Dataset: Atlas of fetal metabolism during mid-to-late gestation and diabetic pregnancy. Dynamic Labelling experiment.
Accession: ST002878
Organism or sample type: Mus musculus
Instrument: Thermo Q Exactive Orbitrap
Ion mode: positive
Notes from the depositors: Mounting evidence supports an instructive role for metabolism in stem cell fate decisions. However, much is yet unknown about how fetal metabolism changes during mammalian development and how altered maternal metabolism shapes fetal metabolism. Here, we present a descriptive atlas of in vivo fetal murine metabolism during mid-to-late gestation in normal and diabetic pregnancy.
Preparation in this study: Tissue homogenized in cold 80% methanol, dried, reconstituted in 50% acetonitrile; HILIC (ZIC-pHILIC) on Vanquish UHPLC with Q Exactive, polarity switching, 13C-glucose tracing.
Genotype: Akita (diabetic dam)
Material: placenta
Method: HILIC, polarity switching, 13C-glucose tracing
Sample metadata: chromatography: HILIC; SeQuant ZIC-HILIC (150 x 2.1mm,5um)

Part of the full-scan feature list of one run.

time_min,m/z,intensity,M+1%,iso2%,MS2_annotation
6.14,162.1249,5.5e5,-,-,
6.14,96.9279,3.6e5,-,-,
6.14,162.0874,3.3e5,-,-,
6.14,314.7857,3.2e5,-,-,
6.14,162.0966,2.4e5,-,-,
6.14,232.8408,2.3e5,-,-,
6.14,101.0596,2.1e5,-,-,
6.14,298.8120,1.8e5,-,-,
6.14,78.9560,1.3e5,-,-,
6.18,162.1118,6.0e8,8,1,C7H16NO3+
6.18,94.9297,2.1e6,-,-,
6.18,323.2161,1.2e6,14,-,C14H31N2O6+
6.18,348.0676,1.0e6,-,-,
6.18,102.0914,9.1e5,-,-,
6.18,274.0909,8.5e5,-,-,C11H16NO7+
6.18,310.1118,7.5e5,-,-,C11H20NO9+
6.18,103.0390,5.5e5,-,-,
6.18,292.1012,5.1e5,-,-,C11H18NO8+
6.18,200.0676,4.6e5,-,-,
6.18,386.0232,4.5e5,-,-,
6.18,162.8984,2.5e5,-,-,
6.18,216.8668,1.5e5,-,-,
6.23,160.1329,1.6e8,9,-,
6.23,321.2370,1.2e6,-,-,
6.23,195.9764,4.2e5,-,-,
6.23,162.2767,1.7e5,-,-,
6.23,162.0811,1.7e5,-,-,
6.23,333.0845,1.6e5,-,-,
6.23,85.0254,9.3e4,-,-,
6.28,146.1171,1.0e7,7,-,C7H16NO2+
6.28,120.0653,4.4e6,4,-,C4H10NO3+
6.28,102.0550,1.2e6,-,-,
6.28,160.1259,1.0e6,-,-,
6.28,160.1273,8.6e5,-,-,
6.28,74.0604,5.9e5,-,-,
6.28,161.1297,5.4e5,-,-,
6.28,358.9461,1.7e5,-,-,
6.33,120.0654,3.3e6,5,-,C4H10NO3+
6.33,144.1016,6.1e5,-,-,
6.33,165.9732,1.3e5,-,-,
6.38,126.0217,3.8e7,2,4,
6.38,201.9329,7.5e6,2,12,
6.38,163.9770,4.1e6,-,-,
6.38,364.9026,2.5e6,-,-,
6.38,108.0114,1.9e6,-,-,
6.38,251.0356,1.7e6,-,-,
6.38,185.9591,1.1e6,-,-,
6.38,148.0034,8.6e5,-,-,
6.38,257.8989,7.0e5,-,-,
6.38,366.8999,6.8e5,-,-,
6.38,451.9611,6.0e5,-,-,
6.38,527.8726,4.4e5,-,-,
6.38,288.9912,4.3e5,-,-,
6.38,326.9468,3.7e5,-,-,
6.38,348.9288,3.4e5,-,-,
6.38,127.0211,3.4e5,-,-,
6.38,413.0196,3.1e5,-,-,
6.38,167.0477,2.6e5,-,-,
6.38,420.8691,2.1e5,-,-,
6.38,453.9575,1.8e5,-,-,
6.38,259.8971,1.5e5,-,-,
6.38,127.0193,1.5e5,-,-,
6.38,209.0679,1.5e5,-,-,
6.38,318.1280,1.2e5,-,-,
6.38,169.9853,1.0e5,-,-,
6.38,110.0071,8.8e4,-,-,
6.38,160.9665,8.4e4,-,-,
6.38,404.8946,8.2e4,-,-,
6.42,250.0499,4.8e6,7,8,C7H17KNO4S+
6.42,112.1120,3.4e6,-,-,C7H14N+
6.42,276.1542,2.9e5,-,-,
6.42,241.9253,2.3e5,-,-,
6.42,100.0758,2.2e5,-,-,
6.42,221.0413,1.8e5,-,-,
6.42,339.8443,1.7e5,-,-,
6.42,198.1229,1.3e5,-,-,
6.42,104.0707,1.1e5,-,-,
6.42,192.1223,8.5e4,-,-,
6.47,234.9620,1.3e5,-,-,
6.53,156.0763,1.1e7,6,-,C6H9N3O2 [M+H]+
6.53,110.0713,3.1e6,5,-,
6.53,118.0861,2.4e6,5,-,
6.53,94.9298,2.1e6,-,-,
6.53,96.9279,3.3e5,-,-,
6.53,194.0320,1.2e5,-,-,
6.53,157.0734,1.1e5,-,-,
6.53,88.0760,8.6e4,-,-,
6.53,178.1066,8.4e4,-,-,
6.58,176.1276,6.9e5,16,-,
6.58,252.9501,3.2e5,-,-,
6.58,309.1278,1.8e5,18,-,C11H21N2O8+
6.58,298.8122,1.4e5,-,-,
6.58,216.8670,1.1e5,-,-,
6.58,290.9057,9.8e4,-,-,
6.69,348.0688,1.3e7,11,2,
6.69,386.0245,2.8e6,11,6,
6.69,423.9802,9.4e5,10,14,
6.69,559.1558,6.3e5,18,-,
6.69,136.0614,5.4e5,5,-,
6.69,370.0507,3.1e5,10,-,
6.69,461.9360,2.8e5,-,-,
6.69,408.0064,2.2e5,14,-,
6.69,276.1900,1.5e5,-,-,
6.69,351.0788,1.3e5,-,-,
6.69,445.9620,1.0e5,-,-,
6.69,97.0277,8.4e4,-,-,
6.74,90.0552,2.5e5,-,-,
6.74,208.9719,1.8e5,-,-,
6.74,279.0465,1.4e5,11,9,
6.79,130.0496,1.3e7,12,11,C5H8NO3+
6.79,147.0759,1.3e7,12,9,C5H10N2O3 [M+H]+
6.79,132.0651,2.6e6,6,3,
6.79,133.0601,7.8e5,11,4,
6.79,101.0710,4.8e5,9,6,
6.79,222.9873,4.6e5,13,14,
6.79,150.0860,2.6e5,-,-,
6.79,129.0657,1.1e5,-,-,
6.79,260.9430,1.1e5,-,-,
6.79,148.0731,1.1e5,15,-,
6.79,171.0759,9.5e4,-,-,
6.79,85.0480,8.6e4,-,-,
6.79,207.0135,8.4e4,-,-,
6.85,664.1135,8.3e5,24,9,
6.85,185.0317,5.9e5,10,10,
6.85,402.0181,2.5e5,-,-,
6.85,332.5603,1.7e5,25,-,
6.85,702.0691,1.7e5,25,16,
6.85,86.0603,1.2e5,-,-,
6.85,188.1023,9.5e4,-,-,
6.90,288.0735,1.0e6,13,-,C8H18NO8S+
6.90,123.0551,8.8e5,6,-,
6.90,290.0859,7.5e5,10,-,
6.90,364.0623,7.1e5,12,7,
6.90,326.1067,5.9e5,11,-,
6.90,93.0652,4.5e5,-,-,
6.90,326.0292,4.4e5,13,-,
6.90,308.0964,3.5e5,-,-,
6.90,294.0936,2.6e5,-,-,
6.90,363.9848,2.1e5,-,-,
6.90,270.0630,1.9e5,-,-,
6.90,91.0585,1.5e5,-,-,
6.90,247.1391,1.4e5,-,-,
6.90,332.0492,1.1e5,-,-,
6.90,348.0871,9.6e4,-,-,
6.90,168.0319,8.4e4,-,-,
6.95,110.0270,3.9e5,-,-,
6.95,219.0258,3.5e5,10,8,
6.95,101.0711,2.7e5,-,-,
6.95,225.0458,1.0e5,-,-,
7.05,258.1090,5.9e7,9,1,C8H21NO6P+
7.05,148.0599,3.5e6,13,12,glutamic acid; C5H9NO4 [M+H]+
7.05,102.0550,3.8e5,15,10,
7.05,223.9712,2.9e5,-,-,
7.05,259.1066,2.1e5,-,-,
7.05,284.1051,1.9e5,-,-,
7.05,124.9985,1.7e5,-,-,
7.05,362.0820,1.7e5,-,-,
7.05,446.1572,1.3e5,-,-,
7.05,261.9271,1.3e5,-,-,
7.05,473.1175,8.5e4,-,-,
7.10,296.0647,2.0e7,8,7,C8H20NO6P [M+K]+
7.10,104.1070,2.0e6,5,-,C5H14NO+
7.10,553.1664,4.5e5,24,-,
7.10,258.1234,2.4e5,-,-,
7.10,236.9915,2.3e5,-,-,
7.10,230.9211,2.0e5,-,-,
7.10,262.1016,1.2e5,-,-,
7.10,207.9975,8.6e4,-,-,
7.10,86.0957,8.5e4,-,-,
7.15,132.0764,1.8e8,0,-,
7.15,133.0796,9.0e6,1,-,
7.15,90.0552,3.2e6,-,-,
7.15,133.0734,2.2e6,3,-,
7.15,280.0907,1.8e6,8,-,C8H20NO6P [M+Na]+
7.15,114.0661,1.4e6,4,-,
7.15,170.0320,5.2e5,-,-,
7.15,389.1775,2.2e5,-,-,
7.15,525.1522,1.9e5,-,-,
7.15,115.0502,1.8e5,-,-,
7.15,136.0475,1.3e5,-,-,
7.15,343.1628,1.1e5,-,-,
7.15,152.0214,8.9e4,-,-,
7.15,154.0580,8.6e4,-,-,
7.15,263.1451,8.6e4,-,-,
7.20,132.0711,1.2e6,-,-,
7.20,132.0816,1.1e6,-,-,
7.20,132.0805,6.1e5,-,-,
7.20,132.0697,4.1e5,-,-,
7.20,361.1636,3.2e5,-,-,
7.20,132.0680,2.0e5,-,-,
7.20,306.0060,1.6e5,-,-,
7.20,79.0216,1.2e5,-,-,
7.25,230.0949,9.5e6,9,5,
7.25,268.0505,7.5e6,9,9,
7.25,186.1053,1.4e6,9,-,C8H16N3S+
7.25,252.0767,4.3e5,-,-,
7.25,127.0325,1.4e5,-,-,
7.25,224.0609,1.3e5,-,-,
7.25,164.9878,8.6e4,-,-,
7.30,351.0672,1.5e5,13,-,
